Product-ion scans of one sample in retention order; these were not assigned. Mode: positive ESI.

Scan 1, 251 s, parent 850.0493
1) peak 808.003 I=999
2) peak 850.047 I=605
3) peak 809.001 I=231
4) peak 675.962 I=151
5) peak 807.907 I=149
6) peak 337.954 I=86
7) peak 583.960 I=67
8) peak 676.004 I=64
9) peak 544.983 I=59
10) peak 299.930 I=58
11) peak 807.824 I=58
12) peak 123.058 I=57
13) peak 411.946 I=56
14) peak 258.973 I=53
15) peak 523.925 I=52
16) peak 248.911 I=52
17) peak 543.968 I=48
18) peak 442.159 I=47

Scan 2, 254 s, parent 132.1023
1) peak 132.099 I=999
2) peak 86.100 I=580
3) peak 86.070 I=200
4) peak 87.102 I=188
5) peak 113.966 I=184
6) peak 122.021 I=173

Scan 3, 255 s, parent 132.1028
1) peak 132.103 I=999
2) peak 86.096 I=134

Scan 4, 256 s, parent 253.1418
1) peak 253.142 I=999
2) peak 219.210 I=144
3) peak 228.997 I=124
4) peak 193.040 I=121
5) peak 208.965 I=54

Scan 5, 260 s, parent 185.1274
1) peak 163.118 I=999
2) peak 140.106 I=653
3) peak 167.067 I=509
4) peak 157.112 I=452
5) peak 88.939 I=413
6) peak 161.966 I=375
7) peak 181.131 I=250

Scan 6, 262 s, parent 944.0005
1) peak 944.007 I=999
2) peak 386.987 I=162
3) peak 515.938 I=141
4) peak 219.116 I=134
5) peak 559.663 I=114
6) peak 704.905 I=107
7) peak 552.879 I=105
8) peak 578.025 I=102
9) peak 490.028 I=98
10) peak 743.862 I=93
11) peak 777.089 I=91
12) peak 466.834 I=88
13) peak 551.985 I=83
14) peak 843.051 I=76
15) peak 554.844 I=69
16) peak 313.197 I=67
17) peak 746.061 I=60
18) peak 797.737 I=55

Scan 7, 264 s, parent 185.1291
1) peak 185.131 I=999
2) peak 155.087 I=238
3) peak 116.976 I=207
4) peak 181.112 I=158

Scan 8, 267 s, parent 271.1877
1) peak 271.190 I=999
2) peak 211.144 I=80
3) peak 205.118 I=67
4) peak 139.111 I=61
5) peak 269.176 I=61
6) peak 125.131 I=54
7) peak 265.051 I=47
8) peak 135.122 I=43

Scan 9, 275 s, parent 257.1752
1) peak 257.176 I=999
2) peak 197.130 I=390
3) peak 175.145 I=282
4) peak 95.089 I=216
5) peak 211.121 I=195
6) peak 203.156 I=129
7) peak 121.087 I=127
8) peak 251.008 I=123
9) peak 180.075 I=106
10) peak 186.137 I=106
11) peak 193.143 I=106
12) peak 179.113 I=104
13) peak 197.074 I=95
14) peak 248.042 I=93
15) peak 235.056 I=76
16) peak 215.013 I=70
17) peak 153.127 I=64
18) peak 169.103 I=28

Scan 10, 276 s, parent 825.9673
1) peak 233.128 I=999
2) peak 581.947 I=951
3) peak 357.901 I=902
4) peak 245.901 I=854
5) peak 311.121 I=854
6) peak 299.905 I=806
7) peak 313.207 I=773
8) peak 454.951 I=773
9) peak 249.147 I=757
10) peak 339.885 I=741
11) peak 588.910 I=709
12) peak 799.035 I=693
13) peak 383.134 I=661
14) peak 400.757 I=645
15) peak 516.998 I=629
16) peak 321.935 I=597
17) peak 533.910 I=597
18) peak 584.224 I=580

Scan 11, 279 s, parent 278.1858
1) peak 205.106 I=999
2) peak 237.122 I=966
3) peak 175.113 I=883
4) peak 219.100 I=766
5) peak 195.105 I=749
6) peak 191.093 I=600
7) peak 233.117 I=450
8) peak 266.816 I=183

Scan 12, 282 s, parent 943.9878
1) peak 943.995 I=999
2) peak 419.101 I=216
3) peak 346.987 I=210
4) peak 585.000 I=204
5) peak 413.229 I=159
6) peak 412.105 I=143
7) peak 219.115 I=127
8) peak 482.589 I=115
9) peak 488.859 I=108
10) peak 474.876 I=105
11) peak 249.120 I=95
12) peak 658.699 I=86
13) peak 197.125 I=70
14) peak 322.746 I=57

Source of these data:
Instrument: maXis
Sample: run type: blank
Data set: Staphylococcus healthy skin isolates
MassIVE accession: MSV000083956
